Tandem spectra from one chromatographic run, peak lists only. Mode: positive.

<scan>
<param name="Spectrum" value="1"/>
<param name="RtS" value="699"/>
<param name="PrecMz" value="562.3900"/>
<peak_mz>147.077 157.057 296.124 362.306 383.323 405.184 441.717 463.194 465.230 475.368 477.460 481.180 486.575 487.369 489.685 499.453 502.357 503.813 504.583 508.988 517.434 520.345 526.276 527.516 530.358 539.935 544.442 545.410</peak_mz>
<RelativeIntensity>9 8 8 12 8 9 15 9 13 12 9 18 11 67 9 33 23 9 8 12 56 8 15 10 10 9 100 33</RelativeIntensity>
</scan>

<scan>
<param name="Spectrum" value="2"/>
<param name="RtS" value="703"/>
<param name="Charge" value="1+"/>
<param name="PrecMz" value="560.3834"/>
<peak_mz>129.110 155.072 175.058 209.153 222.087 279.294 284.798 296.264 297.222 354.208 364.255 403.454 416.271 441.366 459.388 471.290 479.418 484.663 486.275 487.367 497.428 501.346 515.455 516.226 524.696 532.256 542.449 543.387</peak_mz>
<RelativeIntensity>3 3 4 3 3 6 3 2 3 3 3 5 4 3 11 3 6 2 3 9 16 3 100 5 5 3 12 23</RelativeIntensity>
</scan>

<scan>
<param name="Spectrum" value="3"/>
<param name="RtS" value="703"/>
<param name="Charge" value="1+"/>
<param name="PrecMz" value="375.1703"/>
<peak_mz>263.046 319.108 375.171</peak_mz>
<RelativeIntensity>51 100 51</RelativeIntensity>
</scan>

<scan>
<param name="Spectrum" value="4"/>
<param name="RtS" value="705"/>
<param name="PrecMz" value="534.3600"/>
<peak_mz>99.137 99.855 119.055 128.968 133.054 195.002 220.171 246.173 288.909 319.093 329.026 375.171 376.174 377.177 415.849 427.402 431.232 432.237 433.239 449.669 474.867 476.574 488.297 489.301 492.879 534.356</peak_mz>
<RelativeIntensity>2 2 3 3 3 6 3 3 3 3 3 13 49 55 3 3 7 42 100 3 21 3 8 70 8 25</RelativeIntensity>
</scan>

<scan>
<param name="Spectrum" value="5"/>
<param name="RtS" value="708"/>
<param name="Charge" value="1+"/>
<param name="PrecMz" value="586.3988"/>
<peak_mz>259.272 431.209 487.288 488.194 499.348 505.321 512.510 523.423 525.279 526.237 527.416 528.329 541.421 545.203 568.192 569.397 574.868</peak_mz>
<RelativeIntensity>2 18 100 4 2 2 2 5 7 23 4 3 7 11 8 18 2</RelativeIntensity>
</scan>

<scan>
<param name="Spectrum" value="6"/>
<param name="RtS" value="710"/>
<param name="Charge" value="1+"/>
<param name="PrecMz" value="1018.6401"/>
<peak_mz>373.978 531.303 532.290 533.016 634.534 774.888 848.593 931.712 957.865 961.135 965.658 983.900 1000.435</peak_mz>
<RelativeIntensity>3 100 89 7 3 3 2 3 4 2 2 2 10</RelativeIntensity>
</scan>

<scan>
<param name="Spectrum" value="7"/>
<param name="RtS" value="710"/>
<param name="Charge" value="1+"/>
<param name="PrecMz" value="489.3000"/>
<peak_mz>102.954 125.010 215.928 263.045 264.049 265.051 276.926 279.808 319.107 320.111 321.114 375.175 376.173 377.177 424.253 439.525 471.266 473.129</peak_mz>
<RelativeIntensity>3 2 3 7 10 9 3 3 16 59 48 8 59 100 3 4 5 5</RelativeIntensity>
</scan>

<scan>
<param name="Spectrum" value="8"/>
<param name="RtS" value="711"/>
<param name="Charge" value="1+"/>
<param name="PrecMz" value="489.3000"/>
<peak_mz>376.163 377.148 431.290 432.271 433.215 433.847</peak_mz>
<RelativeIntensity>8 13 3 31 100 4</RelativeIntensity>
</scan>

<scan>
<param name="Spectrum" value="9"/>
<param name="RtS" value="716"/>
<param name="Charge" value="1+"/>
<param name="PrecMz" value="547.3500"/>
<peak_mz>362.391 405.369 431.055 432.163 487.327 488.376 489.394 502.229 502.968 515.219 529.363 530.498</peak_mz>
<RelativeIntensity>2 6 3 5 51 19 2 100 5 3 18 29</RelativeIntensity>
</scan>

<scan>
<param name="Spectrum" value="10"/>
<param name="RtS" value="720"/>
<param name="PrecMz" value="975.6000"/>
<peak_mz>262.988 264.063 319.123 320.153 321.192 375.145 376.118 377.119 431.213 432.192 433.315 487.286 488.300 489.313 919.501</peak_mz>
<RelativeIntensity>3 3 14 8 3 58 60 17 44 52 27 65 100 67 7</RelativeIntensity>
</scan>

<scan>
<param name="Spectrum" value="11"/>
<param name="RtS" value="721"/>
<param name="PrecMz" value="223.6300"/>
<peak_mz>93.070 123.035 135.117 139.109 165.054 168.136 177.163 205.157 212.918</peak_mz>
<RelativeIntensity>43 31 35 29 100 26 44 42 26</RelativeIntensity>
</scan>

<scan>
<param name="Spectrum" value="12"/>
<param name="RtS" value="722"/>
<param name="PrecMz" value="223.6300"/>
<peak_mz>83.055 94.998 114.096 123.046 127.136 139.090 152.046 155.120 160.070 165.031 166.099 167.079 177.049 178.040 179.128 181.232 182.114 188.143 191.057 193.143 195.100 205.202 206.099 207.067 208.139</peak_mz>
<RelativeIntensity>5 3 3 9 2 4 3 2 3 8 5 4 43 8 5 9 8 3 3 3 6 100 12 21 9</RelativeIntensity>
</scan>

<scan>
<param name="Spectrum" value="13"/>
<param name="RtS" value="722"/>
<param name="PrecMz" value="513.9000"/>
<peak_mz>95.125 104.107 105.110 115.034 127.012 184.072 185.076 319.096 330.285 331.658 332.351 366.123 371.696 375.159 431.221 444.229 477.574 495.317</peak_mz>
<RelativeIntensity>8 66 18 9 7 100 29 10 11 8 8 10 9 23 13 9 9 16</RelativeIntensity>
</scan>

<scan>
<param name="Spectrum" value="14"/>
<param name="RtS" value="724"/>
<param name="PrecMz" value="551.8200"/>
<peak_mz>91.011 94.064 95.085 97.100 104.106 109.101 124.999 132.097 139.966 163.014 184.072 297.121 299.140 390.111 492.253</peak_mz>
<RelativeIntensity>44 47 91 54 70 100 69 44 55 72 97 56 72 48 97</RelativeIntensity>
</scan>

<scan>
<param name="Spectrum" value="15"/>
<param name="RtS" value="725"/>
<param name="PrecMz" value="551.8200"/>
<peak_mz>221.218 239.149 341.261 397.221 419.243 421.216 446.764 449.284 451.258 453.267 454.367 478.347 489.368 491.442 492.340 493.219 495.251 496.190 502.704 505.529 506.400 507.385 508.350 509.342 518.980 533.375 534.310 535.316</peak_mz>
<RelativeIntensity>15 36 20 33 24 17 18 32 29 20 43 16 30 16 37 30 49 24 26 19 58 64 18 17 18 91 100 91</RelativeIntensity>
</scan>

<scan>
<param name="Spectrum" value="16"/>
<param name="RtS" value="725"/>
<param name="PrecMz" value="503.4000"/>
<peak_mz>165.213 204.130 219.051 281.095 286.247 297.118 336.137 341.205 391.259 405.812 415.156 419.390 424.270 445.322 447.307 458.408 485.409 486.349 487.311</peak_mz>
<RelativeIntensity>3 5 14 5 3 100 2 3 10 3 4 4 2 2 80 4 23 31 33</RelativeIntensity>
</scan>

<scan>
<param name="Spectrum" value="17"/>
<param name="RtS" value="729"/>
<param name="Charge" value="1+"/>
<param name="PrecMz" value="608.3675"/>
<peak_mz>184.094 262.086 293.190 423.362 433.171 476.275 478.297 490.321 492.319 494.370 503.086 506.338 507.345 510.415 521.323 533.460 535.305 545.337 548.336 549.297 550.436 552.614 561.426 563.362 565.205 572.331 590.285 591.391</peak_mz>
<RelativeIntensity>18 27 12 44 53 16 15 12 20 73 27 12 24 40 12 26 24 20 47 36 24 15 19 57 17 13 100 78</RelativeIntensity>
</scan>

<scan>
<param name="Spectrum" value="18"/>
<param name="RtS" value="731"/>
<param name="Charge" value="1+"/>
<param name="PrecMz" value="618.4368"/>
<peak_mz>132.077 291.243 335.210 425.217 431.005 443.138 447.305 483.042 485.390 487.260 501.342 517.435 519.349 520.396 529.376 545.464 546.385 555.336 558.177 559.368 560.411 562.345 573.370 574.388 575.461 583.125 600.361 601.333</peak_mz>
<RelativeIntensity>5 12 3 4 6 4 7 4 3 3 3 3 11 3 4 5 10 6 7 10 37 8 100 6 3 5 25 13</RelativeIntensity>
</scan>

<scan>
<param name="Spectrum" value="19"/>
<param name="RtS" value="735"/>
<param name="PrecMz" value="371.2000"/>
<peak_mz>101.059 111.044 116.968 129.054 159.020 165.030 195.035 211.051 215.082 268.949 271.144 310.996 329.006 353.042 371.197</peak_mz>
<RelativeIntensity>4 1 2 1 13 2 18 1 21 1 1 2 2 1 100</RelativeIntensity>
</scan>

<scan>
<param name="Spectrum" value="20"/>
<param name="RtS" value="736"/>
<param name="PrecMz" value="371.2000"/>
<peak_mz>101.122 128.971 147.042 158.968 164.993 195.022 210.965 215.001 241.032 259.100 271.126 301.133 311.017 315.202 326.241 328.948 353.264 354.283 355.054</peak_mz>
<RelativeIntensity>6 9 9 39 8 5 6 100 11 32 2 3 4 8 3 27 13 2 19</RelativeIntensity>
</scan>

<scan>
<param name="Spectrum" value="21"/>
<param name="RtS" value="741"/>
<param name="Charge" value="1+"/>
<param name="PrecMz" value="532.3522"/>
<peak_mz>319.108 375.170 431.232 487.295 532.352</peak_mz>
<RelativeIntensity>4 100 80 28 4</RelativeIntensity>
</scan>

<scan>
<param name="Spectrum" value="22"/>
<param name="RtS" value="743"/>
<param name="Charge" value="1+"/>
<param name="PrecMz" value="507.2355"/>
<peak_mz>147.008 184.127 194.956 297.150 313.319 353.340 383.247 384.330 415.371 416.314 420.305 421.346 445.261 447.290 448.155 449.403 450.298 451.325 452.329 453.264 461.462 463.230 464.220 472.083 478.185 489.261 490.348 491.252</peak_mz>
<RelativeIntensity>5 6 22 7 9 6 17 4 8 7 5 26 58 5 5 5 9 5 7 7 6 100 6 5 5 43 42 16</RelativeIntensity>
</scan>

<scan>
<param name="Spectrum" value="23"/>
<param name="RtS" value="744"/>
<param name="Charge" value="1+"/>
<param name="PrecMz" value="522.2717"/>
<peak_mz>104.107 140.062 147.038 151.029 153.027 184.072 185.076 186.077 231.176 401.259 473.005 505.465</peak_mz>
<RelativeIntensity>7 3 3 6 15 100 25 17 4 4 4 3</RelativeIntensity>
</scan>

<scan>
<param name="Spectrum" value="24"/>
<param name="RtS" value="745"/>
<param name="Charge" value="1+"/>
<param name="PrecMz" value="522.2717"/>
<peak_mz>184.028 185.073 186.057 281.336 289.226 393.356 409.400 425.422 431.313 435.321 449.249 450.203 459.309 460.445 462.317 463.096 464.254 465.207 467.255 477.243 478.355 481.285 487.418 488.391 494.439 504.419 505.363 506.233</peak_mz>
<RelativeIntensity>91 31 22 6 7 9 6 20 11 9 16 92 15 6 7 11 7 100 20 23 15 12 13 6 7 92 89 18</RelativeIntensity>
</scan>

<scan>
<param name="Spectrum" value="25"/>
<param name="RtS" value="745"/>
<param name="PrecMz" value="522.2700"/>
<peak_mz>104.106 124.998 151.028 153.027 184.072 185.076 186.077</peak_mz>
<RelativeIntensity>4 2 8 5 100 25 16</RelativeIntensity>
</scan>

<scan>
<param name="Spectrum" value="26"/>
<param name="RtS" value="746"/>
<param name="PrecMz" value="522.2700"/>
<peak_mz>123.043 127.065 184.012 184.967 186.033 281.270 285.040 316.111 337.316 364.290 392.275 425.301 435.253 437.375 449.189 450.091 459.382 462.443 464.398 465.215 467.285 477.337 494.229 502.367 503.351 504.363 505.374 506.195</peak_mz>
<RelativeIntensity>2 2 100 26 14 4 2 3 5 3 3 2 2 3 93 3 7 2 4 4 3 16 3 3 85 80 10 3</RelativeIntensity>
</scan>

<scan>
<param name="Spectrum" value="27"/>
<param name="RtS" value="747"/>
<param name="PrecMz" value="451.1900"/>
<peak_mz>97.004 117.009 118.013 119.014 136.999 147.020 148.023 149.025 149.035 155.010 165.030 166.033 167.034 179.046 213.005 214.009 215.011 243.017 244.020 245.021 314.276 355.192 362.099 363.100 373.201 389.152 419.162 451.189</peak_mz>
<RelativeIntensity>9 100 33 15 9 46 18 14 17 15 33 10 10 11 10 7 11 89 57 87 9 14 6 17 8 7 49 25</RelativeIntensity>
</scan>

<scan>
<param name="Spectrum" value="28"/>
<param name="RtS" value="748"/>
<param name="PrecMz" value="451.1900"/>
<peak_mz>117.030 146.929 147.974 148.981 151.087 165.064 212.935 242.975 243.967 244.978 313.253 314.253 315.262 363.083 395.114 406.316 417.171 418.155 419.146 421.147 433.356</peak_mz>
<RelativeIntensity>3 9 5 4 3 4 6 93 76 100 3 10 3 4 5 2 3 5 65 2 9</RelativeIntensity>
</scan>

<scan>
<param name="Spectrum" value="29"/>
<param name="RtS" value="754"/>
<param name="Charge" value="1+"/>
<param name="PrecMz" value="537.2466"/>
<peak_mz>147.065 149.044 150.043 167.011 167.054 168.054 184.072 221.083 222.083 223.063 225.042 226.041 240.093 281.050 282.050 299.060 300.061 322.916 327.964 341.016 342.017 344.975 345.974 359.028 360.027 415.033 416.034 419.851</peak_mz>
<RelativeIntensity>5 100 20 5 21 4 17 14 8 11 8 5 4 63 72 86 100 5 6 4 9 27 36 8 15 9 26 12</RelativeIntensity>
</scan>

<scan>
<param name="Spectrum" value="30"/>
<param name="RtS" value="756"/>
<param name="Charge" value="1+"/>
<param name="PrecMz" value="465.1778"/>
<peak_mz>331.127 377.104 387.163 409.088 420.352 433.130 433.983 447.340 448.070</peak_mz>
<RelativeIntensity>5 3 63 34 2 100 4 5 5</RelativeIntensity>
</scan>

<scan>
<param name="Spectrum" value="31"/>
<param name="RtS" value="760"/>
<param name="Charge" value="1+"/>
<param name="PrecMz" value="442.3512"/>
<peak_mz>95.041 109.093 111.065 123.032 125.090 137.063 144.156 144.963 151.177 161.157 165.177 175.130 181.200 221.151 239.207 242.123 245.149 263.189 270.220 271.126 281.204 299.276 365.238 379.272 383.271 397.244 424.348 425.197</peak_mz>
<RelativeIntensity>6 6 4 8 8 13 6 37 6 5 8 4 4 30 100 8 33 21 10 20 6 8 10 18 82 90 20 15</RelativeIntensity>
</scan>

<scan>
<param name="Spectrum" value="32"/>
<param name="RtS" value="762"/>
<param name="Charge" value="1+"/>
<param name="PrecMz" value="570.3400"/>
<peak_mz>104.107 105.110 124.999 167.979 184.072 185.076 186.077 509.202 512.111 552.334</peak_mz>
<RelativeIntensity>45 14 7 6 100 35 19 15 2 4</RelativeIntensity>
</scan>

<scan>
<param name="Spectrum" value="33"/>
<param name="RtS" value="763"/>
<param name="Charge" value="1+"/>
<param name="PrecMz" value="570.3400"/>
<peak_mz>183.968 184.943 385.324 509.241 512.202 525.360 550.365 552.327 553.377</peak_mz>
<RelativeIntensity>12 4 3 15 3 2 5 100 15</RelativeIntensity>
</scan>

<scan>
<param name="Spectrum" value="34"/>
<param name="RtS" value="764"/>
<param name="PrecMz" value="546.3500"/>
<peak_mz>184.020 185.032 186.012 361.361 403.283 441.230 459.338 483.366 485.247 486.275 501.343 528.307 529.397</peak_mz>
<RelativeIntensity>41 15 11 7 3 9 3 5 9 4 6 71 100</RelativeIntensity>
</scan>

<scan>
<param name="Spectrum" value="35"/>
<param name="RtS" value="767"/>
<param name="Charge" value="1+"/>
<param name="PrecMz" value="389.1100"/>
<peak_mz>99.008 149.005 163.106 164.108 183.077 211.114 214.991 217.158 229.115 266.094 270.836 279.230 297.162 301.116 317.374 326.323 329.183 331.258 332.139 333.128 342.400 343.371 344.248 348.082 361.141 371.211 372.275 380.263</peak_mz>
<RelativeIntensity>5 9 5 4 3 3 4 6 5 4 5 15 17 4 5 14 12 5 49 100 3 10 34 3 3 48 29 3</RelativeIntensity>
</scan>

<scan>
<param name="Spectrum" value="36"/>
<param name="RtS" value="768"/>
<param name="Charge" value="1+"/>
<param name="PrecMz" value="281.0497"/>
<peak_mz>123.136 124.991 139.173 151.091 155.157 161.140 165.205 167.193 168.978 177.214 185.047 193.153 197.223 206.222 207.131 210.225 211.193 223.223 236.271 239.145 240.039 245.262 252.216 263.238</peak_mz>
<RelativeIntensity>4 2 3 3 4 2 3 3 8 3 2 11 6 2 6 3 4 5 3 2 2 20 14 100</RelativeIntensity>
</scan>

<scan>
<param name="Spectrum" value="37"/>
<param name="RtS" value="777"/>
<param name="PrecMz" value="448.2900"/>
<peak_mz>99.057 141.065 147.010 165.048 213.002 242.957 290.270 329.011 361.240 391.189 392.087 402.157 403.172 403.821 417.115 430.525 431.215 432.099</peak_mz>
<RelativeIntensity>2 5 5 2 2 58 2 12 3 5 14 4 100 7 10 4 3 3</RelativeIntensity>
</scan>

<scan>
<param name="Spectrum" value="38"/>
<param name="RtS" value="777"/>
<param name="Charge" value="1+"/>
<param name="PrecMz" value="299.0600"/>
<peak_mz>95.085 95.977 109.101 130.959 167.935 234.105 243.077 249.035 266.087 268.262 281.186 282.143</peak_mz>
<RelativeIntensity>37 32 37 29 33 35 95 90 38 100 41 57</RelativeIntensity>
</scan>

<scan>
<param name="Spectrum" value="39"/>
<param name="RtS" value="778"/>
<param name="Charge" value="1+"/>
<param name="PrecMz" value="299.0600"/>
<peak_mz>101.129 127.070 136.973 179.108 199.142 225.218 226.913 228.202 239.186 243.130 245.216 253.269 254.184 255.116 257.261 257.953 263.276 280.149 281.266 282.302 283.016 283.841</peak_mz>
<RelativeIntensity>3 3 2 2 15 5 4 3 11 6 3 10 6 4 7 5 16 2 47 16 100 3</RelativeIntensity>
</scan>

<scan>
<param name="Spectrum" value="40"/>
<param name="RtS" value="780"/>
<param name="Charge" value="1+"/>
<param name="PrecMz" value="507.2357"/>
<peak_mz>108.865 118.868 125.079 146.981 247.094 299.139 383.251</peak_mz>
<RelativeIntensity>18 15 13 100 19 21 22</RelativeIntensity>
</scan>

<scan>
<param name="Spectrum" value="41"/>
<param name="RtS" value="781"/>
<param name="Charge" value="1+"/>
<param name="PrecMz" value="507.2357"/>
<peak_mz>253.047 338.312 341.375 376.153 383.323 386.276 405.231 408.258 409.280 414.789 419.459 420.354 423.308 447.460 449.130 450.159 461.304 462.445 463.390 464.566 471.302 474.308 488.473 489.375 490.346 491.274 494.863 498.953</peak_mz>
<RelativeIntensity>9 12 8 12 57 8 9 21 13 39 21 12 11 19 42 8 12 30 21 11 12 14 60 100 43 10 12 17</RelativeIntensity>
</scan>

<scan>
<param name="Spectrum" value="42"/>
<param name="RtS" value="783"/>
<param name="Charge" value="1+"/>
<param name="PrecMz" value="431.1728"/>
<peak_mz>159.089 208.913 213.187 215.098 223.039 237.156 241.225 243.079 271.232 279.100 311.344 319.021 320.920 335.176 343.061 353.222 375.153 386.320 413.275</peak_mz>
<RelativeIntensity>3 3 2 12 5 3 10 4 30 16 3 24 23 83 9 8 100 4 4</RelativeIntensity>
</scan>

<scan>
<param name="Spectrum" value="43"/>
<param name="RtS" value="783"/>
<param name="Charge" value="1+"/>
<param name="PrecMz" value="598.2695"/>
<peak_mz>99.026 100.112 117.036 175.014 181.007 184.072 211.017 231.077 268.997 287.138 325.058 329.097 347.105 387.192 403.168 441.087 487.219 497.149</peak_mz>
<RelativeIntensity>16 2 5 5 8 7 84 24 5 3 8 4 6 8 13 52 3 100</RelativeIntensity>
</scan>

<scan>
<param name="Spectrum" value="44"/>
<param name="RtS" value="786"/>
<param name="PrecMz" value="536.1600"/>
<peak_mz>147.065 149.044 167.055 184.072 221.083 223.062 225.042 239.093 281.050 299.060 326.964 341.016 344.975 355.069 359.027 415.035</peak_mz>
<RelativeIntensity>4 62 15 22 11 10 6 6 76 100 6 11 30 3 16 36</RelativeIntensity>
</scan>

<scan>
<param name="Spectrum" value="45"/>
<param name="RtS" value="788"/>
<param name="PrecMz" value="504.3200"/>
<peak_mz>361.269 362.272 363.289 486.335 487.327</peak_mz>
<RelativeIntensity>9 10 49 22 100</RelativeIntensity>
</scan>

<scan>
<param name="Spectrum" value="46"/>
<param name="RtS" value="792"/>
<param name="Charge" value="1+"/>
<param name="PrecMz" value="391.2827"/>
<peak_mz>113.111 148.930 166.928 260.301 261.059 279.132 373.245 374.280</peak_mz>
<RelativeIntensity>29 84 24 4 19 100 11 2</RelativeIntensity>
</scan>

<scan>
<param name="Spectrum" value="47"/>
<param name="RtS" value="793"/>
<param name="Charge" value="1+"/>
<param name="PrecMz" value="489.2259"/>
<peak_mz>210.962 243.171 267.207 297.221 315.149 353.331 377.282 388.330 401.078 401.955 415.396 426.377 429.090 430.206 431.297 432.178 433.196 443.450 444.271 445.219 453.490 457.515 461.345 462.964 470.464 471.422 472.438 480.999</peak_mz>
<RelativeIntensity>12 13 8 7 6 11 19 31 39 11 7 22 22 11 11 45 100 27 64 20 9 7 8 8 8 58 39 33</RelativeIntensity>
</scan>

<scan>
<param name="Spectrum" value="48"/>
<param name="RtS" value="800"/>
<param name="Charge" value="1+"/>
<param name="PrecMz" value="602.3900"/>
<peak_mz>331.125 337.903 347.272 373.309 414.371 439.334 443.380 462.066 481.316 498.241 503.423 504.387 505.440 521.436 526.468 539.457 541.338 542.427 543.289 544.438 545.551 546.463 556.358 557.461 560.113 584.446 585.539 593.583</peak_mz>
<RelativeIntensity>4 4 4 5 7 6 4 6 4 3 4 4 4 11 8 16 7 22 13 100 5 4 4 7 5 45 20 4</RelativeIntensity>
</scan>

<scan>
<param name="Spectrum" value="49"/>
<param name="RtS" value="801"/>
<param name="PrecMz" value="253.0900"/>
<peak_mz>99.014 125.107 139.085 141.046 147.044 165.179 169.088 175.013 177.121 178.996 182.226 193.062 195.049 197.082 207.203 209.180 210.060 211.095 211.937 217.228 225.248 235.199</peak_mz>
<RelativeIntensity>2 2 4 4 3 6 7 3 2 3 2 10 34 4 14 8 2 40 3 24 3 100</RelativeIntensity>
</scan>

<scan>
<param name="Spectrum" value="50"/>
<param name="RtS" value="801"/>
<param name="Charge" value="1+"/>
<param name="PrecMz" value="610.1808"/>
<peak_mz>100.112 104.107 124.998 147.065 149.044 167.054 184.072 221.083 225.041 239.094 266.998 268.977 281.050 285.008 299.060 326.964 339.038 344.974 355.068 359.026 400.982 415.035 418.993 425.323</peak_mz>
<RelativeIntensity>2 4 2 2 40 9 74 49 6 25 12 4 33 100 42 4 3 13 92 2 24 7 16 2</RelativeIntensity>
</scan>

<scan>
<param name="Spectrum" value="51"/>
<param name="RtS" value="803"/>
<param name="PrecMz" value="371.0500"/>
<peak_mz>116.968 159.014 192.896 195.035 268.949 285.008 301.121 310.996 329.006 353.042 355.068 371.053</peak_mz>
<RelativeIntensity>14 3 2 100 8 7 4 9 11 4 6 5</RelativeIntensity>
</scan>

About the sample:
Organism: Mus musculus
Mass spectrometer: LTQ Orbitrap Velos
Time: 1 days
Method: lipidomics LC-MS/MS positive mode, LTQ Orbitrap Velos
Material: lung
Data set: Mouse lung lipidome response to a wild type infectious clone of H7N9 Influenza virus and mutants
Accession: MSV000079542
